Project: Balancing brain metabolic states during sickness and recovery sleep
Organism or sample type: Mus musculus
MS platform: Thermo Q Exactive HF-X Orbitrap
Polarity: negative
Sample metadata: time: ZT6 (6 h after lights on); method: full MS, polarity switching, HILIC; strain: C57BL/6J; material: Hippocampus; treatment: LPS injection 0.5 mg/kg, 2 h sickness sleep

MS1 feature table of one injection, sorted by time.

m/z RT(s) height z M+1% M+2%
121.0294 878 4.0e6 - - -
78.9590 878 4.0e6 - - -
156.9424 878 4.0e5 - - -
350.9084 879 3.9e5 - - -
115.0763 880 4.6e6 - - -
138.0195 880 3.8e6 - - -
176.9606 880 2.0e6 - - -
374.8661 880 7.8e5 - - -
174.9693 880 2.6e5 - - -
129.0920 881 2.4e6 - - -
96.9695 881 2.0e6 - - -
73.0294 881 1.8e6 - - -
174.9523 881 1.4e6 - - -
93.0345 882 3.9e6 - - -
219.1753 882 2.9e6 - - -
101.0607 883 4.1e6 - - -
143.1076 883 3.1e6 - - -
84.0090 883 1.6e6 - - -
234.9357 886 6.3e5 - - -
174.9376 887 1.1e6 - - -
78.9590 889 4.0e6 - - -
138.0195 889 3.4e6 - - -
128.0352 890 4.5e6 - - -
112.0515 890 1.7e6 - - -
174.9521 890 1.3e6 - - -
106.0410 890 4.1e5 - - -
174.9753 891 1.1e6 - - -
84.0090 893 1.6e6 - - -
112.0515 895 1.7e6 - - -
174.9378 895 1.2e6 - - -
156.9296 896 3.7e5 - - -
128.0352 897 4.5e6 - - -
73.0294 897 1.8e6 - - -
101.0607 898 4.1e6 - - -
93.0345 898 3.7e6 - - -
106.0409 898 5.6e5 - - -
115.0763 899 4.5e6 - - -
138.0195 899 3.6e6 - - -
219.1753 899 3.2e6 - - -
87.0450 899 3.2e6 - - -
143.1076 899 3.1e6 - - -
94.9902 899 2.9e6 - - -
96.9695 899 2.0e6 - - -
89.0243 899 1.0e6 - - -
174.9761 899 1.0e6 - - -
93.0012 899 8.2e5 - - -
174.9494 899 3.6e5 - - -
121.0294 900 4.0e6 - - -
129.0920 901 2.4e6 - - -
101.0243 901 5.8e5 - - -
350.9090 901 4.0e5 - - -
138.0195 905 3.4e6 - - -
143.1076 905 2.9e6 - - -
219.1753 906 2.9e6 - - -
171.1390 906 1.4e6 - - -
174.9382 906 1.1e6 - - -
174.9764 906 8.7e5 - - -
115.0763 907 4.5e6 - - -
87.0451 907 3.0e6 - - -
143.0712 907 3.4e5 - - -
93.0345 908 3.7e6 - - -
94.9902 908 2.7e6 - - -
128.0352 909 4.3e6 - - -
101.0607 909 4.0e6 - - -
78.9590 909 3.6e6 - - -
156.9620 909 3.5e5 - - -
156.9497 909 3.2e5 - - -
94.9805 913 4.6e6 - - -
176.9606 913 1.9e6 - - -
84.0090 913 1.5e6 - - -
78.9590 914 3.6e6 - - -
143.1076 914 3.0e6 - - -
87.0450 915 3.0e6 - - -
112.0515 915 1.8e6 - - -
73.0294 916 1.7e6 - - -
165.0192 916 3.3e5 - - -
219.1753 917 2.9e6 - - -
174.9525 917 1.3e6 - - -
156.9421 918 3.4e5 - - -
121.0294 919 3.9e6 - - -
78.9590 919 3.8e6 - - -
143.1076 919 3.2e6 - - -
350.9087 919 3.5e5 - - -
115.0763 920 4.6e6 - - -
128.0352 920 4.6e6 - - -
138.0195 920 3.6e6 - - -
176.9606 920 1.8e6 - - -
96.9696 920 1.7e6 - - -
106.0410 920 6.8e5 - - -
109.0406 920 4.3e5 - - -
83.0250 920 3.2e5 - - -
94.9805 922 4.5e6 - - -
252.9339 922 4.2e5 - - -
112.0516 923 1.5e6 - - -
138.0195 926 3.7e6 - - -
78.9590 926 3.6e6 - - -
87.0451 926 3.1e6 - - -
176.9606 926 1.8e6 - - -
84.0090 926 1.5e6 - - -
101.0607 927 4.4e6 - - -
